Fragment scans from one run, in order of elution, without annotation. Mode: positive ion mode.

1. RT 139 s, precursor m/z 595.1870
peak 457.113 100.0 | peak 559.145 34.4 | peak 433.112 33.1 | peak 577.155 31.8 | peak 409.092 30.7 | peak 541.135 29.7 | peak 475.124 29.2 | peak 458.116 28.7 |
peak 427.103 28.1 | peak 439.103 27.7

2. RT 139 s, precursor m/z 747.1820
peak 305.066 100.0 | peak 443.098 94.4 | peak 425.086 87.3 | peak 275.058 75.2 | peak 153.020 74.9 | peak 287.051 70.8 | peak 139.038 64.6 | peak 127.039 62.6 |
peak 289.068 50.7 | peak 123.047 47.9

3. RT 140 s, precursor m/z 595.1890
peak 433.113 100.0 | peak 457.111 51.2 | peak 313.071 48.7 | peak 415.103 38.5 | peak 434.116 27.0 | peak 559.144 25.9 | peak 577.157 18.7 | peak 355.080 17.8 |
peak 513.007 17.0 | peak 337.073 16.4

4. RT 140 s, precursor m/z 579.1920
peak 433.111 100.0 | peak 415.104 27.8 | peak 434.116 23.7 | peak 313.070 21.8 | peak 545.126 15.8 | peak 367.083 15.0 | peak 563.136 14.0 | peak 527.117 14.0 |
peak 443.096 13.6 | peak 337.070 13.3

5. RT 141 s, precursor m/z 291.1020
peak 139.040 100.0 | peak 123.045 43.0 | peak 165.056 19.7 | peak 147.045 15.1 | peak 207.066 13.0 | peak 140.044 8.3 | peak 151.040 4.2

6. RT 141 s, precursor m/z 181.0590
peak 97.969 100.0 | peak 141.960 37.6 | peak 181.063 17.5 | peak 98.962 13.0 | peak 100.933 10.8 | peak 165.020 6.8 | peak 98.971 6.8 | peak 113.964 5.5 |
peak 95.973 5.3 | peak 139.039 5.3

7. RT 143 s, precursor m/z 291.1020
peak 139.040 100.0 | peak 123.045 44.2 | peak 165.055 21.7 | peak 147.045 15.8 | peak 207.066 14.7 | peak 140.043 7.8 | peak 139.075 5.3

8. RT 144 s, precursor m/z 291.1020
peak 139.040 100.0 | peak 123.045 43.3 | peak 165.056 20.2 | peak 147.045 16.2 | peak 207.065 14.3 | peak 140.043 9.3

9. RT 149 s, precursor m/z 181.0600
peak 97.969 100.0 | peak 141.958 44.9 | peak 98.964 20.0 | peak 113.964 9.0 | peak 95.974 8.4 | peak 100.933 7.7 | peak 165.019 5.2 | peak 139.038 5.0

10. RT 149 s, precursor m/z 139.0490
peak 121.029 100.0 | peak 102.013 54.9 | peak 98.985 54.6 | peak 98.962 53.6 | peak 111.045 29.9 | peak 65.039 20.3 | peak 100.958 19.3 | peak 93.035 15.8 |
peak 80.973 13.2 | peak 60.986 9.8

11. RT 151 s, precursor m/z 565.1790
peak 427.103 100.0 | peak 511.124 73.4 | peak 409.092 71.8 | peak 529.135 55.2 | peak 547.145 41.5 | peak 499.124 36.5 | peak 481.113 35.7 | peak 379.082 26.6 |
peak 428.105 25.8 | peak 512.127 21.6

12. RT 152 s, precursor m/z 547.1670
peak 427.102 100.0 | peak 511.124 88.9 | peak 481.114 59.8 | peak 529.135 58.4 | peak 409.095 56.1 | peak 499.123 44.8 | peak 379.081 32.1 | peak 493.114 27.7 |
peak 512.128 26.9 | peak 530.138 22.4

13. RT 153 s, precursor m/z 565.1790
peak 427.103 100.0 | peak 409.092 71.7 | peak 511.123 67.2 | peak 529.134 52.4 | peak 547.145 34.8 | peak 499.123 33.1 | peak 481.114 31.6 | peak 428.107 25.7 |
peak 512.128 23.5 | peak 379.081 23.1

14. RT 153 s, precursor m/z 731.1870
peak 409.092 100.0 | peak 289.070 76.4 | peak 247.060 58.6 | peak 427.103 50.4 | peak 127.040 49.9 | peak 301.070 48.2 | peak 123.044 42.5 | peak 287.054 36.4 |
peak 275.057 35.1 | peak 271.056 33.9

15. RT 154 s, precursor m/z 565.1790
peak 427.102 100.0 | peak 511.123 92.5 | peak 529.133 89.6 | peak 409.091 81.5 | peak 547.145 70.5 | peak 481.113 59.0 | peak 469.112 52.5 | peak 379.082 50.1 |
peak 445.109 47.6 | peak 499.124 46.9

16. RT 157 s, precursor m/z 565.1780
peak 529.134 100.0 | peak 547.144 92.4 | peak 457.113 90.6 | peak 469.112 87.9 | peak 511.122 85.8 | peak 427.101 75.6 | peak 445.110 75.1 | peak 397.090 75.0 |
peak 499.124 69.1 | peak 409.091 64.4

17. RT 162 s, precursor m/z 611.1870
peak 303.052 100.0 | peak 319.047 20.6 | peak 175.108 20.4 | peak 304.055 18.1 | peak 317.071 14.4 | peak 139.039 13.5 | peak 250.106 9.4 | peak 147.049 9.4 |
peak 85.028 8.0 | peak 449.110 6.8

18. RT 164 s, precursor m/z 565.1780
peak 433.113 100.0 | peak 415.103 56.8 | peak 313.072 47.0 | peak 367.082 33.3 | peak 337.071 31.1 | peak 397.091 28.8 | peak 434.117 25.6 | peak 379.081 19.0 |
peak 283.060 15.3 | peak 416.106 12.7

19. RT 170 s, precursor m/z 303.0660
peak 179.034 100.0 | peak 153.019 51.4 | peak 139.039 31.5 | peak 287.054 24.5 | peak 287.102 13.8 | peak 151.039 11.5 | peak 203.033 10.7 | peak 221.985 10.0 |
peak 180.036 9.4 | peak 123.047 7.0

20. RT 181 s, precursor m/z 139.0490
peak 98.985 100.0 | peak 98.963 64.4 | peak 102.014 59.8 | peak 121.029 31.4 | peak 100.958 27.1 | peak 111.044 26.2 | peak 80.973 18.5 | peak 93.035 8.9 |
peak 65.040 8.3 | peak 83.050 7.3

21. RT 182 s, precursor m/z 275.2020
peak 139.040 100.0 | peak 202.124 78.4 | peak 201.141 36.0 | peak 129.104 31.8 | peak 258.161 31.6 | peak 131.051 30.2 | peak 244.146 26.9 | peak 219.149 26.6 |
peak 193.931 22.2 | peak 231.066 21.2

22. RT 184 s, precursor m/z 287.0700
peak 139.040 100.0 | peak 205.050 28.6 | peak 163.040 19.3 | peak 231.062 14.1 | peak 140.042 11.0 | peak 123.045 10.9 | peak 121.030 10.6 | peak 151.038 7.6 |
peak 245.044 7.1 | peak 271.064 6.9

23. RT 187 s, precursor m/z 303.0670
peak 165.089 100.0 | peak 139.042 60.4 | peak 265.089 34.0 | peak 195.101 25.0 | peak 153.021 22.0 | peak 221.981 20.5 | peak 219.027 18.4 | peak 247.055 15.6 |
peak 123.044 14.5 | peak 231.071 14.3

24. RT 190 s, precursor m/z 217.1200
peak 155.071 100.0 | peak 173.082 67.2 | peak 111.045 52.5 | peak 156.074 9.0 | peak 83.050 8.5 | peak 101.060 7.9 | peak 199.097 6.6 | peak 174.085 6.5 |
peak 89.060 4.8 | peak 127.076 4.6

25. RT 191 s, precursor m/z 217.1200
peak 177.092 100.0 | peak 155.071 22.9 | peak 173.082 18.9 | peak 111.044 13.3 | peak 136.932 8.1

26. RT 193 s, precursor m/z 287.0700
peak 139.039 100.0 | peak 163.075 87.0 | peak 163.039 70.5 | peak 231.061 33.5 | peak 245.084 31.6 | peak 123.045 27.8 | peak 153.017 26.6 | peak 181.081 21.1 |
peak 170.091 20.8 | peak 151.075 20.2

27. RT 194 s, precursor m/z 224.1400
peak 165.055 100.0 | peak 163.073 35.2 | peak 93.071 31.6 | peak 121.065 25.9 | peak 97.970 10.9 | peak 149.095 9.6 | peak 165.092 8.4 | peak 101.950 8.0 |
peak 166.057 7.5 | peak 79.055 7.4

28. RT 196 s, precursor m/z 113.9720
peak 77.036 100.0 | peak 74.097 34.0 | peak 89.038 28.1 | peak 59.072 26.0 | peak 91.056 21.9 | peak 95.020 18.4 | peak 77.046 15.8 | peak 53.021 15.6 |
peak 74.939 15.6 | peak 102.053 13.9

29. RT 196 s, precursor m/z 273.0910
peak 193.931 100.0 | peak 123.044 95.4 | peak 152.902 31.6 | peak 153.019 28.6 | peak 139.040 26.5 | peak 175.921 23.6 | peak 175.108 19.8 | peak 147.046 14.5 |
peak 129.103 11.9 | peak 179.036 11.6

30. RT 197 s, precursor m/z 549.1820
peak 403.102 100.0 | peak 367.083 50.0 | peak 385.091 27.0 | peak 404.107 25.8 | peak 337.069 18.8 | peak 313.072 12.0 | peak 283.061 10.2 | peak 368.083 10.0 |
peak 386.096 6.9 | peak 338.073 5.7

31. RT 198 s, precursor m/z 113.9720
peak 77.038 100.0 | peak 91.056 37.6 | peak 59.073 17.8 | peak 89.037 15.8 | peak 72.939 13.6 | peak 76.030 12.0 | peak 63.022 10.4 | peak 96.042 8.6 |
peak 74.095 8.4 | peak 81.997 7.8

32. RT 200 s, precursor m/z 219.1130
peak 136.931 100.0 | peak 119.050 49.8 | peak 178.123 37.6 | peak 118.921 26.5 | peak 163.040 18.1 | peak 134.955 16.1 | peak 189.090 15.3 | peak 135.043 11.9 |
peak 179.107 9.2 | peak 203.039 9.1

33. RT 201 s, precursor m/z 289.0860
peak 139.040 100.0 | peak 163.041 27.8 | peak 205.050 9.8 | peak 140.042 8.3 | peak 153.020 6.7 | peak 111.008 6.1 | peak 147.044 5.8 | peak 151.042 4.8 |
peak 179.073 4.6 | peak 123.040 4.1

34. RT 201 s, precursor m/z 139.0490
peak 98.985 100.0 | peak 98.962 76.8 | peak 102.015 58.2 | peak 100.958 26.1 | peak 121.027 21.3 | peak 80.974 10.0 | peak 92.051 8.8 | peak 112.023 7.7 |
peak 82.013 6.2 | peak 115.054 5.7

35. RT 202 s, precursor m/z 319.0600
peak 167.032 100.0 | peak 123.048 51.5 | peak 153.017 40.3 | peak 158.997 36.0 | peak 163.068 33.5 | peak 153.025 33.1 | peak 163.085 31.9 | peak 266.959 31.4 |
peak 279.039 30.5 | peak 261.034 29.5

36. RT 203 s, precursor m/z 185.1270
peak 88.022 100.0 | peak 117.031 79.4 | peak 102.955 75.6 | peak 161.095 70.6 | peak 97.969 63.8 | peak 98.967 63.1 | peak 104.954 58.0 | peak 99.969 50.8 |
peak 121.001 48.7 | peak 83.086 48.3

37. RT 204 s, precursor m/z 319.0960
peak 167.034 100.0 | peak 165.055 17.5 | peak 147.045 17.0 | peak 123.044 11.8 | peak 168.036 8.7 | peak 179.032 4.3

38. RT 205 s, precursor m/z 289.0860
peak 139.040 100.0 | peak 163.038 25.7 | peak 205.049 13.3 | peak 123.042 9.5 | peak 165.050 9.3 | peak 140.042 9.0 | peak 165.913 7.6 | peak 151.041 7.6 |
peak 206.939 7.6 | peak 271.060 7.4

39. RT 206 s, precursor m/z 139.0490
peak 98.985 100.0 | peak 98.961 64.4 | peak 102.013 38.4 | peak 100.958 20.3 | peak 80.974 19.8 | peak 121.032 7.9 | peak 60.987 7.4 | peak 97.968 7.1 |
peak 69.047 6.5 | peak 108.958 6.1

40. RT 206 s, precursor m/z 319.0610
peak 131.050 100.0 | peak 167.037 50.3 | peak 289.073 21.2 | peak 139.039 20.9 | peak 233.017 20.6 | peak 153.016 18.7 | peak 163.072 17.7 | peak 123.044 13.8 |
peak 103.054 13.7 | peak 165.057 13.2

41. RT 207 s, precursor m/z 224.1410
peak 165.056 100.0 | peak 93.070 35.2 | peak 121.066 31.0 | peak 97.969 19.0 | peak 166.059 11.5 | peak 141.959 9.6 | peak 79.054 8.4 | peak 101.951 7.3 |
peak 163.072 7.3 | peak 119.050 5.4

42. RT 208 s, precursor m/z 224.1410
peak 165.055 100.0 | peak 93.070 29.0 | peak 121.066 21.6 | peak 97.969 20.3 | peak 166.060 10.9 | peak 101.952 10.3 | peak 79.053 7.8 | peak 141.959 7.5 |
peak 163.071 6.4 | peak 91.053 4.4

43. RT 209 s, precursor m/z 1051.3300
peak 309.098 100.0 | peak 303.051 45.5 | peak 147.046 38.7 | peak 310.101 17.3 | peak 441.140 15.8 | peak 279.088 9.8 | peak 145.050 8.5 | peak 291.088 8.4 |
peak 304.054 7.7 | peak 455.155 5.8

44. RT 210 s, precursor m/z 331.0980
peak 250.882 100.0 | peak 232.870 31.8 | peak 257.048 30.9 | peak 208.976 23.6 | peak 147.046 23.3 | peak 151.075 23.1 | peak 249.875 19.2 | peak 317.078 18.3 |
peak 139.040 14.0 | peak 183.076 12.0

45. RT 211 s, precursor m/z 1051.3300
peak 309.098 100.0 | peak 303.050 44.4 | peak 147.046 39.5 | peak 441.140 17.0 | peak 310.101 16.8 | peak 279.088 9.6 | peak 145.050 8.1 | peak 304.054 7.6 |
peak 291.087 7.5 | peak 455.155 5.7

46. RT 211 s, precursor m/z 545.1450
peak 147.045 100.0 | peak 491.107 54.7 | peak 347.067 38.4 | peak 319.078 35.1 | peak 394.102 29.3 | peak 492.112 14.9 | peak 329.055 11.6 | peak 148.049 11.2 |
peak 464.019 8.6 | peak 325.985 7.9

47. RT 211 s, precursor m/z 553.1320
peak 147.045 100.0 | peak 363.036 34.2 | peak 303.048 23.5 | peak 303.012 21.0 | peak 345.013 18.5 | peak 277.002 18.2 | peak 73.028 17.8 | peak 309.096 17.4 |
peak 291.019 17.1 | peak 137.062 13.6

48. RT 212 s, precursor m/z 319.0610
peak 283.132 100.0 | peak 147.045 59.5 | peak 289.082 40.7 | peak 291.105 40.5 | peak 87.098 37.3 | peak 139.043 34.2 | peak 167.035 33.9 | peak 301.072 33.1 |
peak 262.988 30.8 | peak 151.042 30.0

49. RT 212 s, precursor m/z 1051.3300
peak 309.097 100.0 | peak 303.051 41.5 | peak 147.044 33.5 | peak 310.100 19.2 | peak 441.140 16.5 | peak 279.087 10.6 | peak 291.086 8.8 | peak 145.051 7.5 |
peak 455.152 6.5 | peak 304.053 5.5

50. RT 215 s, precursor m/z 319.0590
peak 167.035 100.0 | peak 165.054 24.0 | peak 147.043 22.8 | peak 151.041 20.1 | peak 137.060 18.1 | peak 163.072 17.5 | peak 123.046 17.3 | peak 153.017 16.3 |
peak 178.062 12.2 | peak 158.073 11.1

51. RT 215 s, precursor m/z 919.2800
peak 309.097 100.0 | peak 147.045 52.9 | peak 303.049 49.4 | peak 145.050 23.8 | peak 310.100 17.7 | peak 291.090 11.6 | peak 304.053 8.9 | peak 455.153 8.0 |
peak 147.067 7.2 | peak 85.028 7.2

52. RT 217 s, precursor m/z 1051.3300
peak 309.098 100.0 | peak 303.050 76.1 | peak 147.045 70.4 | peak 310.101 17.7 | peak 304.054 13.7 | peak 279.087 13.1 | peak 145.050 10.9 | peak 441.139 9.7 |
peak 291.087 8.3 | peak 455.154 6.8

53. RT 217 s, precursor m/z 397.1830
peak 273.112 100.0 | peak 137.061 54.2 | peak 354.144 39.6 | peak 243.103 31.9 | peak 351.122 27.4 | peak 379.153 24.7 | peak 274.114 18.3 | peak 349.143 15.8 |
peak 213.092 11.9 | peak 151.076 10.6

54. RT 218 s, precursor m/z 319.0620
peak 167.037 100.0 | peak 259.081 72.9 | peak 163.072 48.8 | peak 139.041 40.9 | peak 181.087 37.2 | peak 109.067 34.6 | peak 129.072 33.9 | peak 301.135 33.8 |
peak 231.067 33.3 | peak 153.019 31.6

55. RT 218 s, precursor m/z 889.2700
peak 309.097 100.0 | peak 147.044 65.2 | peak 303.051 58.7 | peak 310.101 17.4 | peak 291.087 11.7 | peak 441.139 8.6 | peak 279.087 8.4 | peak 304.054 8.4 |
peak 129.055 7.3 | peak 148.050 5.6

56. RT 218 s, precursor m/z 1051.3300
peak 309.098 100.0 | peak 147.045 57.7 | peak 303.051 54.8 | peak 310.099 15.4 | peak 441.139 15.1 | peak 279.084 12.3 | peak 304.051 11.9 | peak 287.055 10.4 |
peak 145.051 10.0 | peak 455.156 9.0

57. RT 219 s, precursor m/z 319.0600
peak 197.095 100.0 | peak 275.056 89.0 | peak 225.113 79.5 | peak 215.044 63.7 | peak 199.036 61.7 | peak 98.973 58.0 | peak 189.092 53.8 | peak 293.121 53.8 |
peak 172.897 53.4 | peak 250.080 52.0

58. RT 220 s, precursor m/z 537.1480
peak 147.045 100.0 | peak 491.108 49.7 | peak 355.154 33.5 | peak 347.066 30.5 | peak 137.060 28.1 | peak 337.143 24.7 | peak 297.110 24.1 | peak 367.156 21.1 |
peak 319.075 19.5 | peak 311.128 16.5

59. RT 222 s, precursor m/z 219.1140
peak 189.092 100.0 | peak 201.091 34.8 | peak 136.932 32.8 | peak 174.068 31.5 | peak 159.082 20.0 | peak 131.086 15.2 | peak 190.095 15.2 | peak 175.076 14.0 |
peak 135.119 13.6 | peak 169.066 11.3

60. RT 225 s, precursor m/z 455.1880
peak 139.039 100.0 | peak 289.070 91.3 | peak 153.019 38.7 | peak 290.073 9.8 | peak 163.039 8.6 | peak 147.045 7.8 | peak 151.039 7.3 | peak 121.103 7.1 |
peak 140.043 7.1 | peak 205.050 7.1

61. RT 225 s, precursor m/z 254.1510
peak 137.021 100.0 | peak 193.043 85.1 | peak 216.984 52.2 | peak 129.053 51.7 | peak 137.970 50.5 | peak 184.029 46.8 | peak 194.053 46.2 | peak 211.146 43.9 |
peak 170.020 42.4 | peak 154.009 38.5

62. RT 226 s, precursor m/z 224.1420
peak 165.056 100.0 | peak 121.065 38.6 | peak 93.070 33.0 | peak 97.969 14.3 | peak 101.950 13.7 | peak 141.959 11.3 | peak 166.059 9.9 | peak 79.054 8.5 |
peak 122.069 6.0 | peak 119.048 5.1

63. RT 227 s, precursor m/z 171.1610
peak 112.957 100.0 | peak 89.940 89.6 | peak 130.967 85.1 | peak 89.072 61.8 | peak 96.962 45.0 | peak 72.044 31.8 | peak 128.952 20.8 | peak 113.963 13.0 |
peak 83.087 12.4 | peak 71.930 12.1

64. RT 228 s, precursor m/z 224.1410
peak 165.055 100.0 | peak 93.070 33.3 | peak 121.066 31.1 | peak 97.970 19.6 | peak 101.952 16.5 | peak 141.960 13.2 | peak 166.056 12.5 | peak 79.055 6.0 |
peak 137.963 5.8

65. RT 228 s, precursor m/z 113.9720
peak 77.038 100.0 | peak 59.074 51.5 | peak 72.938 46.5 | peak 89.036 16.3 | peak 89.046 16.0 | peak 70.962 12.9 | peak 72.082 12.4 | peak 95.952 11.1 |
peak 74.101 11.0 | peak 96.992 10.0

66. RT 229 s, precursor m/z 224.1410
peak 165.055 100.0 | peak 121.066 26.8 | peak 93.070 26.4 | peak 97.968 15.2 | peak 166.060 13.4 | peak 101.950 9.1 | peak 141.959 5.9 | peak 79.053 4.8

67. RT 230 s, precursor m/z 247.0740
peak 167.915 100.0 | peak 165.918 94.5 | peak 124.091 93.4 | peak 177.059 80.0 | peak 160.999 71.3 | peak 219.061 63.0 | peak 219.077 58.2 | peak 191.076 57.6 |
peak 67.051 55.3 | peak 200.052 53.4

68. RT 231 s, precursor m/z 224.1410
peak 165.055 100.0 | peak 121.065 34.5 | peak 93.070 30.0 | peak 166.057 13.8 | peak 97.969 12.6 | peak 101.951 11.4 | peak 79.055 9.2 | peak 141.958 6.8 |
peak 119.048 6.1 | peak 182.961 5.1

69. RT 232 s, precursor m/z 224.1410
peak 165.055 100.0 | peak 121.065 27.7 | peak 93.071 26.2 | peak 97.969 13.3 | peak 166.058 9.5 | peak 163.071 8.0 | peak 79.054 7.8 | peak 141.959 6.4 |
peak 101.954 6.4 | peak 119.049 4.0

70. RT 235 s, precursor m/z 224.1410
peak 165.055 100.0 | peak 93.070 31.5 | peak 121.065 30.2 | peak 97.969 16.5 | peak 166.058 13.5 | peak 141.959 9.5 | peak 101.948 8.0 | peak 79.055 6.8 |
peak 60.081 4.4

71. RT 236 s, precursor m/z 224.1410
peak 165.056 100.0 | peak 121.066 35.1 | peak 93.070 29.8 | peak 97.970 13.3 | peak 101.951 11.1 | peak 166.060 11.0 | peak 79.055 10.4 | peak 141.959 7.0 |
peak 119.050 5.9

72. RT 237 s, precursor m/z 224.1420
peak 165.055 100.0 | peak 93.071 33.8 | peak 121.066 29.6 | peak 166.059 13.1 | peak 97.970 13.0 | peak 101.950 12.1 | peak 141.959 7.2 | peak 119.049 5.0 |
peak 79.052 4.9

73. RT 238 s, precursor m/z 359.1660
peak 327.122 100.0 | peak 328.128 32.6 | peak 313.142 14.7 | peak 285.111 12.7 | peak 299.125 12.7 | peak 341.144 11.8 | peak 207.099 10.9 | peak 181.088 10.4 |
peak 253.087 9.6 | peak 179.074 9.2

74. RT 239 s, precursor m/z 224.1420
peak 165.055 100.0 | peak 93.070 32.0 | peak 121.065 30.7 | peak 97.969 13.8 | peak 166.059 13.3 | peak 101.950 10.4 | peak 79.055 9.9 | peak 119.049 7.4 |
peak 141.961 7.1

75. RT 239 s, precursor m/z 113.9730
peak 77.039 100.0 | peak 58.064 59.9 | peak 72.938 53.9 | peak 77.031 36.1 | peak 93.011 27.0 | peak 82.013 22.1 | peak 59.073 21.1 | peak 70.064 19.6 |
peak 91.059 15.2 | peak 59.081 13.9

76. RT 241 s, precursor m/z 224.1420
peak 165.056 100.0 | peak 93.071 29.2 | peak 121.066 27.2 | peak 97.970 13.9 | peak 101.950 10.9 | peak 79.055 9.5 | peak 166.058 8.2 | peak 141.959 8.0 |
peak 119.050 4.5

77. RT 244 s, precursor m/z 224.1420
peak 165.055 100.0 | peak 93.071 33.4 | peak 121.065 25.8 | peak 166.058 10.0 | peak 97.971 9.8 | peak 79.054 9.6 | peak 101.951 8.2 | peak 119.051 6.7 |
peak 141.959 5.9 | peak 122.067 4.1

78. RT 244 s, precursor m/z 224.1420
peak 165.056 100.0 | peak 121.066 33.7 | peak 93.070 33.2 | peak 101.949 9.7 | peak 97.969 9.4 | peak 141.961 8.2 | peak 166.060 8.1 | peak 79.054 6.5 |
peak 119.050 6.3 | peak 122.069 6.3

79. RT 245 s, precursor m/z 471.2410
peak 139.044 100.0 | peak 301.066 55.1 | peak 123.047 53.4 | peak 307.085 50.9 | peak 151.073 50.5 | peak 335.097 49.5 | peak 153.020 46.8 | peak 414.779 46.0 |
peak 301.135 45.3 | peak 159.113 44.2

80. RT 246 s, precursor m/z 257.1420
peak 229.134 100.0 | peak 136.932 55.2 | peak 229.097 35.7 | peak 230.133 24.6 | peak 228.090 15.3 | peak 212.109 14.9 | peak 242.104 13.8 | peak 201.137 7.6 |
peak 214.114 5.6 | peak 202.122 5.4

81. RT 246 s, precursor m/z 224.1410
peak 165.055 100.0 | peak 93.070 34.7 | peak 121.065 32.8 | peak 97.970 12.4 | peak 166.058 10.5 | peak 101.951 9.2 | peak 141.962 5.8 | peak 79.054 5.5

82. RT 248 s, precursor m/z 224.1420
peak 165.055 100.0 | peak 93.071 27.1 | peak 121.066 24.4 | peak 166.060 11.7 | peak 101.951 9.2 | peak 97.969 7.3 | peak 79.054 5.8 | peak 141.962 4.8

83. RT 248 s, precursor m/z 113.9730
peak 77.038 100.0 | peak 58.065 50.0 | peak 92.001 37.4 | peak 72.938 29.5 | peak 72.919 17.5 | peak 91.053 14.8 | peak 59.072 11.5 | peak 95.052 9.7 |
peak 84.975 7.4

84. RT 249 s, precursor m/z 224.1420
peak 165.056 100.0 | peak 93.071 39.5 | peak 121.065 31.8 | peak 97.969 10.9 | peak 101.951 10.0 | peak 166.058 9.8 | peak 141.959 8.4 | peak 79.054 7.1 |
peak 91.054 5.2 | peak 119.049 5.1

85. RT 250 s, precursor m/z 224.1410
peak 165.056 100.0 | peak 93.070 33.9 | peak 121.065 26.1 | peak 101.950 12.8 | peak 79.055 11.6 | peak 97.971 10.1 | peak 166.058 7.4 | peak 141.958 6.4 |
peak 141.936 4.9 | peak 122.069 4.0

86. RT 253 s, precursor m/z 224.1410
peak 165.056 100.0 | peak 121.065 31.1 | peak 93.070 29.7 | peak 97.968 12.2 | peak 166.058 10.7 | peak 101.952 10.6 | peak 122.067 6.0 | peak 141.960 5.8 |
peak 79.055 5.2 | peak 119.050 5.1

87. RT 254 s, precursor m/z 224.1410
peak 165.055 100.0 | peak 93.071 34.6 | peak 121.065 31.8 | peak 101.952 10.9 | peak 166.058 9.8 | peak 97.970 8.5 | peak 79.054 7.9 | peak 141.959 4.3

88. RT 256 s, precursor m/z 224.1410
peak 165.055 100.0 | peak 121.065 40.1 | peak 93.070 33.6 | peak 166.059 14.4 | peak 101.949 13.5 | peak 79.054 10.4 | peak 97.970 9.1 | peak 167.060 8.2 |
peak 195.055 6.9 | peak 141.960 6.3

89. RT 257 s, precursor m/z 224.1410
peak 165.056 100.0 | peak 93.071 38.4 | peak 121.065 35.7 | peak 101.950 11.8 | peak 97.970 9.7 | peak 166.059 8.2 | peak 79.055 7.5 | peak 141.960 7.1 |
peak 119.049 6.2

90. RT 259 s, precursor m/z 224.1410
peak 165.056 100.0 | peak 121.065 31.5 | peak 93.071 26.2 | peak 79.054 11.2 | peak 101.950 11.0 | peak 97.970 9.9 | peak 166.054 8.3 | peak 141.960 6.0 |
peak 119.049 5.7 | peak 141.932 4.7

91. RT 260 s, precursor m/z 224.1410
peak 165.055 100.0 | peak 121.065 31.1 | peak 93.071 30.8 | peak 166.060 10.7 | peak 97.970 8.1 | peak 101.951 7.2 | peak 167.068 5.8 | peak 141.959 5.3 |
peak 79.055 5.2

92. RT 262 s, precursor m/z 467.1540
peak 163.039 100.0 | peak 131.050 70.4 | peak 319.082 43.1 | peak 287.091 16.9 | peak 164.044 12.6 | peak 132.054 10.0 | peak 320.081 8.5

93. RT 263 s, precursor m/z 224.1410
peak 165.055 100.0 | peak 93.071 38.3 | peak 121.066 36.4 | peak 97.968 12.4 | peak 166.056 11.0 | peak 101.951 10.8 | peak 141.958 6.5 | peak 79.055 6.3 |
peak 119.050 4.5 | peak 58.065 4.1

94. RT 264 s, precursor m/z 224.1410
peak 165.056 100.0 | peak 93.071 29.0 | peak 121.065 28.8 | peak 166.058 9.4 | peak 101.951 9.4 | peak 97.969 8.5 | peak 94.075 5.2 | peak 119.050 4.8 |
peak 141.960 4.6

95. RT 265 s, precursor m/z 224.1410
peak 165.055 100.0 | peak 93.070 29.7 | peak 121.065 29.2 | peak 166.059 11.7 | peak 101.950 10.4 | peak 79.054 9.6 | peak 97.969 5.6 | peak 119.052 5.0

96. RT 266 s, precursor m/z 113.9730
peak 91.057 100.0 | peak 72.935 58.3 | peak 74.102 34.8 | peak 59.073 33.2 | peak 77.038 29.4 | peak 58.066 23.5 | peak 73.004 21.3 | peak 95.025 16.6 |
peak 98.987 13.9 | peak 89.043 13.4

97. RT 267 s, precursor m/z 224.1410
peak 165.056 100.0 | peak 93.071 33.4 | peak 121.065 27.4 | peak 101.951 9.2 | peak 97.969 8.4 | peak 79.055 8.1 | peak 166.059 7.9 | peak 119.050 5.7 |
peak 58.065 4.7

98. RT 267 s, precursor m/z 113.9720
peak 77.039 100.0 | peak 74.097 45.0 | peak 58.064 36.3 | peak 95.025 31.4 | peak 91.056 30.8 | peak 72.941 20.7 | peak 70.065 19.5 | peak 72.986 18.3 |
peak 72.080 17.2 | peak 59.068 16.6

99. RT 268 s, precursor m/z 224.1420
peak 165.055 100.0 | peak 121.065 41.3 | peak 93.070 36.4 | peak 101.950 13.8 | peak 166.057 9.8 | peak 97.969 9.2 | peak 79.054 7.8 | peak 91.054 7.3 |
peak 119.049 6.0 | peak 141.959 5.7

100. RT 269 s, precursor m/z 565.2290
peak 167.073 100.0 | peak 191.069 79.5 | peak 184.075 51.5 | peak 329.101 43.3 | peak 381.131 41.2 | peak 315.118 37.7 | peak 535.211 29.3 | peak 371.149 26.4 |
peak 287.127 25.9 | peak 181.050 25.3

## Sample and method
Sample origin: Camellia sinensis
Run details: material: green tea
Study: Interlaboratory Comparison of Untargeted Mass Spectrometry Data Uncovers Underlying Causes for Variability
